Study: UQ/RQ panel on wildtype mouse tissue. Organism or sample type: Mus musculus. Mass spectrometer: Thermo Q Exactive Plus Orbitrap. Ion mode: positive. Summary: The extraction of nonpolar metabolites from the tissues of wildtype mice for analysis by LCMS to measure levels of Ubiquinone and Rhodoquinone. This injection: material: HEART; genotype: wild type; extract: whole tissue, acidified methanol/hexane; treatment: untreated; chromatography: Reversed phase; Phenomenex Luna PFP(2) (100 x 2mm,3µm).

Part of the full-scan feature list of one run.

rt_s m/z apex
512 929.713 1.2e4
513 644.499 2.7e4
513 642.512 1.8e4
513 899.727 1.3e4
513 834.598 1.1e4
513 915.719 1.7e4
513 863.618 1.9e4
513 683.441 1.4e4
513 793.576 1.2e4
513 777.574 1.2e4
513 753.514 1.3e4
513 614.493 1.6e4
513 941.721 1.5e4
514 887.706 1.6e4
514 880.616 1.6e4
514 836.578 1.4e4
514 717.562 1.2e4
514 723.508 1.7e4
514 865.674 1.6e4
514 870.725 2.0e4
514 951.676 1.8e4
514 639.420 1.8e4
514 810.565 1.7e4
514 619.432 1.6e4
514 967.679 1.3e4
514 792.570 1.2e4
514 617.469 1.2e4
514 945.721 1.1e4
514 686.407 2.5e4
514 870.718 2.4e4
514 934.708 1.9e4
514 941.739 1.5e4
514 924.759 1.1e4
514 819.597 1.8e4
514 905.623 1.8e4
514 914.730 1.7e4
514 892.687 1.6e4
514 889.646 1.5e4
514 726.455 1.3e4
514 837.594 1.2e4
514 645.501 1.2e4
514 905.633 2.1e4
514 846.617 1.2e4
514 817.594 1.1e4
515 760.580 1.5e4
515 601.477 1.2e4
515 655.386 1.3e4
515 683.434 1.2e4
515 934.694 1.6e4
515 638.604 1.6e4
515 899.732 1.1e4
516 767.533 1.2e4
516 672.532 2.1e4
516 686.415 1.8e4
516 660.493 1.4e4
516 753.509 1.4e4
516 928.707 1.3e4
516 939.742 2.5e4
516 871.736 1.9e4
516 889.661 1.4e4
516 841.671 1.4e4
516 929.709 1.3e4
516 839.644 1.3e4
516 793.573 1.2e4
516 832.629 1.2e4
516 787.591 1.2e4
516 645.496 1.2e4
516 820.600 1.1e4
517 879.605 2.5e4
517 619.434 1.6e4
517 661.486 1.4e4
517 737.552 2.5e4
517 649.444 2.1e4
517 635.465 1.8e4
517 857.655 1.8e4
517 648.468 1.2e4
517 872.736 1.1e4
517 724.507 1.1e4
517 757.465 1.1e4
517 788.896 1.4e4
517 697.655 1.4e4
517 707.481 1.4e4
517 892.697 2.0e4
517 732.560 1.3e4
517 661.494 1.2e4
517 799.583 1.2e4
517 939.749 2.3e4
517 881.647 2.0e4
518 967.663 1.2e4
518 786.597 1.1e4
518 836.580 1.8e4
518 788.608 1.4e4
518 748.545 1.3e4
518 679.480 1.9e4
518 879.596 2.4e4
518 931.681 1.9e4
518 693.469 1.9e4
518 940.749 1.7e4
518 841.682 1.6e4
518 943.720 1.6e4
518 647.470 1.6e4
518 732.547 1.6e4
518 889.646 1.5e4
518 813.611 1.4e4
518 845.620 1.3e4
518 751.512 1.3e4
518 796.544 1.2e4
518 906.648 1.1e4
518 810.555 1.7e4
518 801.608 1.7e4
518 928.701 1.4e4
518 757.455 1.3e4
518 761.576 1.1e4
518 881.660 2.1e4
518 892.693 2.0e4
518 865.680 1.5e4
518 683.434 1.3e4
519 686.407 2.8e4
519 817.470 2.5e4
519 886.703 2.5e4
519 915.706 2.3e4
519 934.697 1.9e4
519 899.745 1.7e4
519 941.725 1.6e4
519 928.719 1.6e4
519 775.571 1.5e4
519 866.688 1.5e4
519 953.729 1.4e4
519 857.666 1.4e4
519 846.623 1.4e4
519 803.591 1.4e4
519 946.722 1.3e4
519 811.577 1.2e4
519 753.501 1.4e4
519 619.436 1.9e4
519 750.523 1.7e4
519 810.566 1.4e4
519 767.532 1.3e4
519 710.512 1.3e4
519 723.506 1.9e4
519 748.553 1.3e4
519 793.591 1.2e4
519 834.599 1.2e4
520 934.691 1.8e4
520 839.660 1.1e4
520 649.441 2.0e4
520 927.711 1.9e4
520 941.714 1.8e4
520 819.593 1.8e4
520 814.647 1.3e4
520 810.550 1.2e4
520 925.722 1.9e4
520 882.665 1.8e4
520 861.605 1.8e4
520 747.532 1.1e4
520 701.411 1.8e4
520 605.519 1.5e4
520 788.608 1.4e4
520 751.523 1.4e4
520 929.709 1.3e4
520 638.619 1.7e4
521 801.593 1.5e4
521 906.626 1.1e4
521 796.520 1.1e4
521 940.746 1.3e4
521 673.522 1.1e4
521 914.747 1.4e4
521 704.516 1.4e4
521 793.572 1.2e4
522 638.603 2.1e4
522 887.708 1.6e4
522 949.658 1.5e4
522 660.494 1.5e4
522 880.622 1.4e4
522 835.572 2.7e4
522 801.603 1.5e4
522 929.691 1.4e4
522 931.690 1.3e4
522 814.642 1.2e4
522 701.413 1.1e4
522 846.629 1.1e4
522 926.689 1.1e4
522 914.735 2.0e4
522 857.668 1.6e4
522 855.647 1.4e4
522 837.591 1.2e4
522 649.442 1.8e4
522 861.595 1.9e4
522 753.506 1.2e4
522 926.710 1.2e4
523 661.497 1.4e4
523 949.644 1.3e4
523 699.410 1.1e4
523 750.530 1.4e4
523 810.554 1.6e4
523 841.666 1.5e4
523 880.605 1.3e4
523 813.606 1.2e4
523 890.639 1.1e4
523 727.463 1.6e4
